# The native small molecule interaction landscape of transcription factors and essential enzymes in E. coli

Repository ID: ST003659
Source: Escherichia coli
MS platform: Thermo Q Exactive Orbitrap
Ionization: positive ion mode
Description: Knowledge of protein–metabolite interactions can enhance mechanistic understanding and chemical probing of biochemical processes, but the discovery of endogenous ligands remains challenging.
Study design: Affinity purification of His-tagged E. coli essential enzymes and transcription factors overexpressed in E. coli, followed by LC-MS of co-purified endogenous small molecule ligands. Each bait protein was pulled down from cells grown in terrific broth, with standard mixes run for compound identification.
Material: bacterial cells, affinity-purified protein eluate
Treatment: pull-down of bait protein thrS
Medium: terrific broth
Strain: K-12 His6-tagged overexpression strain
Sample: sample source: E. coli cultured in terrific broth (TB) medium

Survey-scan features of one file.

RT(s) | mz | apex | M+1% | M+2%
8 | 127.131 | 2.8e4 | - | -
9 | 268.248 | 2.7e4 | - | -
11 | 509.945 | 3.2e4 | - | -
11 | 164.929 | 3.1e4 | - | -
12 | 214.034 | 4.4e4 | - | -
16 | 202.068 | 4.2e4 | - | -
16 | 245.092 | 2.4e4 | - | -
18 | 305.099 | 7.6e4 | - | -
18 | 392.829 | 4.2e4 | - | -
20 | 366.849 | 3.4e4 | - | -
21 | 162.906 | 3.8e4 | - | -
21 | 234.041 | 3.0e4 | - | -
22 | 704.799 | 2.6e4 | - | -
22 | 143.154 | 1.9e4 | - | -
23 | 366.187 | 4.3e4 | - | -
23 | 158.047 | 2.8e4 | - | -
25 | 162.021 | 4.0e4 | - | -
29 | 235.144 | 4.6e4 | - | -
29 | 116.107 | 4.3e4 | - | -
29 | 129.957 | 2.8e4 | - | -
30 | 180.100 | 2.9e4 | - | -
31 | 235.140 | 5.5e4 | - | -
31 | 133.974 | 3.6e4 | - | -
33 | 204.246 | 4.0e4 | - | -
35 | 195.912 | 3.2e4 | - | -
38 | 181.100 | 3.7e4 | - | -
39 | 302.004 | 3.6e4 | - | -
39 | 415.131 | 3.4e4 | - | -
40 | 392.025 | 4.2e4 | - | -
40 | 156.954 | 3.6e4 | - | -
40 | 334.163 | 3.0e4 | - | -
41 | 204.251 | 7.1e4 | - | -
41 | 105.131 | 3.3e4 | - | -
41 | 218.051 | 3.2e4 | - | -
41 | 704.799 | 2.2e4 | - | -
43 | 194.048 | 4.8e4 | - | -
44 | 214.034 | 4.5e4 | - | -
44 | 305.099 | 4.2e4 | - | -
44 | 162.021 | 3.5e4 | - | -
45 | 309.168 | 4.8e4 | - | -
45 | 375.139 | 4.4e4 | - | -
45 | 319.167 | 4.0e4 | - | -
47 | 352.032 | 4.1e4 | - | -
47 | 196.070 | 3.9e4 | - | -
47 | 118.259 | 1.8e4 | - | -
48 | 120.138 | 8.9e4 | - | -
48 | 297.212 | 7.3e4 | - | -
48 | 443.973 | 4.5e4 | - | -
49 | 329.246 | 4.3e4 | - | -
49 | 436.014 | 4.0e4 | - | -
49 | 144.138 | 3.9e4 | - | -
49 | 120.123 | 3.9e4 | - | -
49 | 403.176 | 3.6e4 | - | -
49 | 497.989 | 3.3e4 | - | -
49 | 129.957 | 2.8e4 | - | -
49 | 509.945 | 2.7e4 | - | -
49 | 146.010 | 2.6e4 | - | -
50 | 159.149 | 4.9e4 | - | -
50 | 152.070 | 3.3e4 | - | -
71 | 239.325 | 8.9e4 | - | -
75 | 392.050 | 9.5e4 | - | -
75 | 398.037 | 8.6e4 | - | -
76 | 319.189 | 9.6e4 | - | -
78 | 604.955 | 9.0e4 | - | -
80 | 371.046 | 8.7e4 | - | -
81 | 709.915 | 7.9e4 | - | -
83 | 327.056 | 6.2e4 | - | -
83 | 1406.948 | 5.0e4 | - | -
85 | 604.980 | 6.7e4 | - | -
85 | 939.903 | 4.5e4 | - | -
86 | 260.063 | 7.2e4 | - | -
86 | 108.081 | 7.1e4 | - | -
87 | 1391.283 | 8.8e4 | - | -
87 | 126.127 | 7.5e4 | - | -
87 | 1391.373 | 6.7e4 | - | -
88 | 238.245 | 8.4e4 | - | -
89 | 222.086 | 8.3e4 | - | -
91 | 224.086 | 8.9e4 | - | -
91 | 553.129 | 5.9e4 | - | -
92 | 159.149 | 6.3e4 | - | -
92 | 146.153 | 6.0e4 | - | -
92 | 356.854 | 5.9e4 | - | -
92 | 407.967 | 5.1e4 | - | -
92 | 292.180 | 5.0e4 | - | -
93 | 282.044 | 8.1e4 | - | -
93 | 341.995 | 6.5e4 | - | -
94 | 531.147 | 9.2e4 | - | -
94 | 877.816 | 5.0e4 | - | -
96 | 319.189 | 6.4e4 | - | -
97 | 302.004 | 5.9e4 | - | -
99 | 111.066 | 5.3e4 | - | -
101 | 353.207 | 9.6e4 | - | -
101 | 1391.372 | 6.6e4 | - | -
101 | 165.136 | 3.5e4 | - | -
102 | 204.251 | 7.7e4 | - | -
102 | 447.848 | 6.4e4 | - | -
103 | 782.774 | 5.6e4 | - | -
103 | 870.698 | 5.0e4 | - | -
103 | 134.117 | 4.6e4 | - | -
103 | 976.663 | 4.4e4 | - | -
104 | 647.942 | 3.9e4 | - | -
106 | 202.216 | 5.1e4 | - | -
106 | 159.149 | 4.2e4 | - | -
108 | 297.920 | 6.5e4 | - | -
108 | 184.057 | 3.7e4 | - | -
109 | 238.245 | 5.7e4 | - | -
111 | 564.837 | 5.6e4 | - | -
111 | 586.820 | 4.3e4 | - | -
113 | 268.901 | 6.2e4 | - | -
114 | 440.837 | 7.6e4 | - | -
114 | 180.902 | 5.7e4 | - | -
114 | 260.885 | 5.3e4 | - | -
114 | 292.882 | 5.3e4 | - | -
114 | 502.837 | 5.2e4 | - | -
114 | 242.877 | 4.8e4 | - | -
116 | 568.782 | 8.5e4 | - | -
116 | 451.988 | 7.3e4 | - | -
116 | 186.917 | 6.4e4 | - | -
116 | 396.873 | 6.4e4 | - | -
116 | 228.909 | 4.8e4 | - | -
116 | 513.962 | 4.7e4 | - | -
116 | 117.959 | 4.6e4 | - | -
116 | 669.923 | 2.6e4 | - | -
117 | 330.875 | 7.7e4 | - | -
117 | 262.042 | 7.7e4 | - | -
117 | 542.856 | 6.9e4 | - | -
117 | 412.821 | 6.6e4 | - | -
117 | 674.746 | 6.4e4 | - | -
117 | 524.820 | 4.4e4 | - | -
117 | 478.793 | 4.2e4 | - | -
117 | 584.757 | 4.0e4 | - | -
118 | 326.858 | 7.0e4 | - | -
118 | 261.883 | 4.9e4 | - | -
118 | 692.783 | 4.7e4 | - | -
118 | 392.829 | 3.0e4 | - | -
119 | 372.829 | 8.8e4 | - | -
119 | 648.820 | 5.7e4 | - | -
119 | 519.996 | 3.6e4 | - | -
119 | 268.862 | 3.6e4 | - | -
119 | 202.885 | 3.5e4 | - | -
119 | 652.764 | 3.4e4 | - | -
121 | 546.801 | 5.0e4 | - | -
121 | 630.783 | 3.6e4 | - | -
122 | 557.952 | 3.2e4 | - | -
123 | 403.176 | 3.3e4 | - | -
123 | 670.801 | 2.4e4 | - | -
125 | 162.899 | 6.8e4 | - | -
125 | 473.970 | 5.3e4 | - | -
125 | 116.107 | 2.8e4 | - | -
126 | 154.922 | 8.2e4 | - | -
126 | 217.084 | 2.5e4 | - | -
128 | 220.894 | 6.8e4 | - | -
128 | 235.139 | 6.1e4 | - | -
128 | 350.847 | 5.0e4 | - | -
128 | 122.096 | 4.1e4 | - | -
128 | 877.817 | 4.0e4 | - | -
128 | 134.117 | 3.7e4 | - | -
130 | 579.934 | 5.4e4 | - | -
130 | 200.862 | 5.0e4 | - | -
130 | 222.889 | 3.3e4 | - | -
130 | 117.986 | 2.5e4 | - | -
132 | 155.920 | 8.9e4 | - | -
132 | 201.069 | 4.5e4 | - | -
132 | 137.115 | 4.3e4 | - | -
134 | 221.892 | 6.8e4 | - | -
136 | 222.962 | 4.6e4 | - | -
136 | 242.218 | 3.8e4 | - | -
137 | 217.084 | 3.3e4 | - | -
139 | 241.231 | 7.4e4 | - | -
139 | 302.228 | 4.1e4 | - | -
139 | 158.986 | 3.9e4 | - | -
139 | 152.070 | 2.9e4 | - | -
140 | 176.057 | 5.1e4 | - | -
141 | 363.197 | 3.0e4 | - | -
143 | 279.084 | 6.9e4 | - | -
143 | 218.045 | 3.6e4 | - | -
143 | 134.117 | 3.0e4 | - | -
145 | 118.020 | 2.3e4 | - | -
148 | 116.962 | 8.5e4 | - | -
148 | 159.149 | 4.1e4 | - | -
148 | 204.246 | 3.5e4 | - | -
148 | 195.066 | 3.4e4 | - | -
149 | 120.138 | 8.8e4 | - | -
150 | 265.366 | 8.7e4 | - | -
150 | 186.221 | 7.0e4 | - | -
150 | 238.244 | 6.8e4 | - | -
150 | 287.064 | 4.2e4 | - | -
150 | 282.021 | 4.1e4 | - | -
151 | 235.335 | 6.7e4 | - | -
151 | 139.987 | 4.7e4 | - | -
151 | 158.986 | 4.6e4 | - | -
153 | 261.073 | 8.3e4 | - | -
153 | 575.111 | 3.4e4 | - | -
154 | 329.246 | 5.2e4 | - | -
154 | 430.006 | 3.6e4 | - | -
155 | 204.251 | 6.4e4 | - | -
155 | 293.243 | 5.7e4 | - | -
157 | 224.257 | 5.2e4 | - | -
158 | 222.889 | 3.9e4 | - | -
158 | 219.085 | 3.2e4 | - | -
159 | 262.042 | 4.8e4 | - | -
160 | 199.073 | 9.2e4 | - | -
160 | 216.050 | 9.1e4 | - | -
160 | 115.964 | 8.4e4 | - | -
160 | 120.138 | 7.7e4 | - | -
160 | 303.103 | 5.9e4 | - | -
160 | 242.028 | 5.8e4 | - | -
162 | 132.157 | 3.2e4 | - | -
163 | 201.069 | 4.6e4 | - | -
163 | 233.043 | 4.4e4 | - | -
163 | 116.107 | 3.0e4 | - | -
164 | 294.170 | 4.4e4 | - | -
166 | 117.959 | 4.7e4 | - | -
167 | 146.153 | 5.0e4 | - | -
167 | 111.065 | 2.2e4 | - | -
169 | 217.084 | 5.3e4 | - | -
172 | 160.133 | 9.1e4 | - | -
172 | 298.017 | 7.4e4 | - | -
173 | 364.189 | 8.6e4 | - | -
173 | 170.177 | 8.4e4 | - | -
173 | 200.980 | 5.1e4 | - | -
173 | 180.101 | 4.8e4 | - | -
173 | 183.042 | 3.7e4 | - | -
175 | 203.243 | 9.3e4 | - | -
175 | 235.140 | 7.3e4 | - | -
175 | 218.045 | 4.7e4 | - | -
175 | 118.151 | 3.9e4 | - | -
176 | 513.963 | 4.0e4 | - | -
177 | 132.138 | 6.8e4 | - | -
181 | 238.244 | 7.3e4 | - | -
181 | 192.052 | 6.1e4 | - | -
181 | 262.043 | 3.5e4 | - | -
182 | 260.063 | 4.0e4 | - | -
182 | 118.259 | 3.4e4 | - | -
184 | 202.216 | 5.2e4 | - | -
189 | 220.894 | 2.7e4 | - | -
190 | 202.083 | 5.6e4 | - | -
190 | 877.818 | 4.3e4 | - | -
191 | 329.246 | 5.1e4 | - | -
191 | 139.988 | 4.7e4 | - | -
191 | 704.800 | 3.1e4 | - | -
196 | 235.332 | 9.2e4 | - | -
196 | 115.964 | 6.4e4 | - | -
196 | 446.845 | 5.2e4 | - | -
198 | 368.006 | 5.6e4 | - | -
198 | 200.980 | 3.8e4 | - | -
199 | 414.033 | 4.8e4 | - | -
200 | 226.904 | 4.4e4 | - | -
200 | 318.899 | 3.9e4 | - | -
201 | 709.185 | 6.0e4 | - | -
203 | 151.131 | 3.4e4 | - | -
203 | 117.147 | 2.6e4 | - | -
204 | 298.215 | 7.0e4 | - | -
204 | 293.172 | 6.8e4 | - | -
204 | 224.881 | 5.4e4 | - | -
204 | 457.996 | 3.5e4 | - | -
205 | 681.075 | 3.5e4 | - | -
207 | 372.285 | 6.9e4 | - | -
207 | 117.986 | 2.9e4 | - | -
208 | 204.251 | 6.2e4 | - | -
208 | 476.007 | 3.8e4 | - | -
209 | 111.065 | 2.9e4 | - | -
210 | 329.245 | 4.6e4 | - | -
210 | 402.296 | 3.7e4 | - | -
213 | 203.243 | 9.0e4 | - | -
213 | 137.115 | 6.4e4 | - | -
213 | 155.117 | 4.1e4 | - | -
213 | 468.331 | 3.6e4 | - | -
213 | 201.069 | 3.1e4 | - | -
214 | 200.219 | 6.6e4 | - | -
214 | 194.117 | 4.5e4 | - | -
214 | 224.257 | 4.4e4 | - | -
217 | 204.246 | 3.2e4 | - | -
218 | 152.070 | 3.5e4 | - | -
218 | 181.130 | 3.2e4 | - | -
221 | 235.331 | 8.1e4 | - | -
221 | 381.190 | 5.7e4 | - | -
222 | 252.119 | 7.7e4 | - | -
222 | 203.242 | 6.6e4 | - | -
223 | 202.216 | 5.1e4 | - | -
225 | 314.902 | 5.4e4 | - | -
227 | 323.163 | 5.7e4 | - | -
228 | 396.848 | 4.8e4 | - | -
228 | 293.172 | 4.4e4 | - | -
228 | 414.032 | 3.8e4 | - | -
230 | 117.986 | 3.2e4 | - | -
231 | 553.129 | 8.1e4 | - | -
231 | 375.267 | 4.2e4 | - | -
233 | 180.101 | 4.1e4 | - | -
235 | 144.138 | 4.5e4 | - | -
235 | 118.259 | 3.6e4 | - | -
236 | 324.169 | 4.7e4 | - | -
236 | 125.113 | 3.5e4 | - | -
237 | 575.111 | 7.4e4 | - | -
237 | 158.986 | 4.4e4 | - | -
240 | 255.219 | 4.8e4 | - | -
241 | 659.093 | 2.7e4 | - | -
242 | 525.083 | 2.8e4 | - | -
244 | 118.020 | 3.3e4 | - | -
245 | 404.179 | 5.8e4 | - | -
245 | 536.234 | 4.1e4 | - | -
246 | 367.148 | 4.9e4 | - | -
249 | 877.818 | 5.4e4 | - | -
251 | 117.986 | 4.0e4 | - | -
254 | 132.138 | 4.7e4 | - | -
255 | 186.911 | 4.1e4 | - | -
255 | 202.216 | 3.3e4 | - | -
256 | 603.952 | 4.1e4 | - | -
256 | 118.225 | 3.6e4 | - | -
258 | 159.149 | 4.1e4 | - | -
259 | 120.138 | 6.3e4 | - | -
259 | 709.184 | 5.0e4 | - | -
259 | 184.888 | 4.9e4 | - | -
259 | 224.257 | 4.5e4 | - | -
262 | 115.964 | 5.3e4 | - | -
262 | 118.259 | 5.1e4 | - | -
262 | 367.148 | 4.0e4 | - | -
263 | 203.242 | 9.3e4 | - | -
263 | 179.162 | 4.7e4 | - | -
265 | 563.960 | 6.9e4 | - | -
268 | 279.264 | 4.9e4 | - | -
268 | 286.248 | 3.6e4 | - | -
269 | 509.140 | 8.2e4 | - | -
269 | 302.034 | 6.2e4 | - | -
269 | 169.133 | 5.6e4 | - | -
272 | 317.210 | 5.0e4 | - | -
272 | 118.092 | 3.3e4 | - | -
273 | 531.148 | 8.3e4 | - | -
274 | 389.282 | 9.3e4 | - | -
274 | 235.139 | 9.0e4 | - | -
274 | 877.818 | 4.8e4 | - | -
274 | 431.170 | 4.2e4 | - | -
276 | 115.964 | 4.2e4 | - | -
276 | 525.083 | 3.8e4 | - | -
278 | 493.407 | 4.1e4 | - | -
278 | 125.113 | 3.8e4 | - | -
279 | 164.929 | 3.8e4 | - | -
279 | 118.225 | 3.8e4 | - | -
281 | 196.070 | 4.7e4 | - | -
281 | 317.218 | 3.8e4 | - | -
283 | 121.130 | 4.1e4 | - | -
286 | 321.168 | 3.6e4 | - | -
287 | 186.911 | 4.6e4 | - | -
290 | 196.070 | 3.7e4 | - | -
291 | 224.257 | 3.1e4 | - | -
292 | 203.242 | 9.2e4 | - | -
292 | 132.138 | 5.3e4 | - | -
292 | 459.111 | 5.0e4 | - | -
294 | 181.130 | 5.7e4 | - | -
294 | 341.996 | 5.7e4 | - | -
294 | 377.178 | 4.1e4 | - | -
295 | 302.100 | 6.0e4 | - | -
296 | 265.136 | 8.4e4 | - | -
296 | 202.216 | 4.2e4 | - | -
297 | 204.250 | 6.4e4 | - | -
300 | 192.174 | 8.7e4 | - | -
300 | 143.154 | 4.2e4 | - | -
301 | 186.221 | 6.4e4 | - | -
301 | 132.138 | 6.1e4 | - | -
308 | 265.359 | 9.6e4 | - | -
309 | 160.133 | 6.9e4 | - | -
309 | 152.070 | 3.6e4 | - | -
311 | 342.197 | 7.1e4 | - | -
311 | 117.986 | 4.3e4 | - | -
311 | 204.246 | 4.1e4 | - | -
313 | 397.136 | 8.4e4 | - | -
314 | 204.251 | 6.3e4 | - | -
314 | 118.259 | 4.3e4 | - | -
315 | 265.366 | 9.5e4 | - | -
315 | 235.336 | 8.2e4 | - | -
316 | 363.147 | 6.3e4 | - | -
316 | 180.101 | 4.4e4 | - | -
318 | 709.185 | 5.4e4 | - | -
318 | 514.252 | 5.3e4 | - | -
318 | 202.216 | 4.7e4 | - | -
319 | 126.127 | 4.5e4 | - | -
319 | 493.407 | 4.0e4 | - | -
320 | 369.150 | 7.2e4 | - | -
320 | 317.210 | 7.1e4 | - | -
320 | 377.178 | 5.3e4 | - | -
324 | 117.986 | 6.9e4 | - | -
324 | 232.087 | 5.9e4 | - | -
325 | 366.149 | 7.2e4 | - | -
327 | 242.284 | 7.2e4 | - | -
328 | 220.246 | 7.4e4 | - | -
328 | 241.230 | 4.9e4 | - | -
329 | 459.111 | 7.5e4 | - | -
329 | 419.118 | 5.6e4 | - | -
330 | 292.180 | 8.0e4 | - | -
330 | 877.817 | 5.2e4 | - | -
330 | 329.246 | 4.8e4 | - | -
334 | 497.989 | 6.7e4 | - | -
337 | 324.169 | 6.1e4 | - | -
337 | 553.129 | 5.4e4 | - | -
338 | 192.174 | 6.4e4 | - | -
338 | 224.881 | 5.2e4 | - | -
339 | 364.187 | 5.4e4 | - | -
341 | 326.053 | 8.1e4 | - | -
341 | 218.189 | 7.6e4 | - | -
341 | 525.082 | 7.5e4 | - | -
